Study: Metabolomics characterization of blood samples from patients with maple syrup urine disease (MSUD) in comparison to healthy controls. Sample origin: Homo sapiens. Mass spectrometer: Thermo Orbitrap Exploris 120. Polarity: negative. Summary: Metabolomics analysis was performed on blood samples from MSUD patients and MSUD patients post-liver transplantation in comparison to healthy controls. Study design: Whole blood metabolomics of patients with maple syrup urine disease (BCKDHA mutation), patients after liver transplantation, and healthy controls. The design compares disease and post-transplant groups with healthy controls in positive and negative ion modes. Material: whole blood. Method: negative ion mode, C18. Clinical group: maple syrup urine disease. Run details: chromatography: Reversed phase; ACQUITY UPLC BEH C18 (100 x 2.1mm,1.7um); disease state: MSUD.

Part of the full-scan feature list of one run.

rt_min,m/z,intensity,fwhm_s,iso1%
0.57,372.8434,8.1e4,4,-
0.57,168.8577,8.0e4,6,-
0.57,266.0048,7.2e4,4,-
0.57,144.9674,6.9e4,4,-
0.57,376.9446,4.2e5,4,-
0.57,170.9022,3.8e5,5,-
0.57,168.9908,3.2e5,5,-
0.57,154.9283,2.8e5,5,-
0.57,370.8848,1.5e5,4,-
0.57,172.8992,1.3e5,5,-
0.57,300.7490,1.3e5,5,-
0.57,368.9847,1.2e5,3,-
0.57,272.9082,1.1e5,5,-
0.57,298.9499,1.1e5,4,-
0.57,440.9190,1.1e5,3,-
0.57,354.9938,9.8e4,3,-
0.57,306.8351,9.1e4,2,-
0.57,322.9952,9.0e4,3,-
0.57,227.0537,8.6e4,1,-
0.57,426.9391,8.5e4,2,-
0.57,436.9063,8.5e4,4,-
0.57,144.9794,8.4e4,5,-
0.57,468.8623,7.8e4,4,-
0.57,268.8139,7.7e4,3,-
0.57,500.9771,7.6e4,2,-
0.57,260.7615,7.4e4,5,-
0.57,358.8667,7.2e4,2,-
0.57,478.8910,6.5e4,2,-
0.57,226.9494,6.3e4,2,-
0.57,366.0142,6.1e4,2,-
0.58,310.1508,5.8e5,3,14
0.58,277.0737,5.2e5,5,-
0.58,288.8822,2.3e5,4,-
0.58,360.9707,2.0e5,4,-
0.58,459.8895,1.9e5,4,-
0.58,258.7643,1.9e5,4,-
0.58,156.9867,1.7e5,3,-
0.58,218.9945,1.6e5,5,-
0.58,433.0120,1.4e5,4,-
0.58,180.9310,1.3e5,5,-
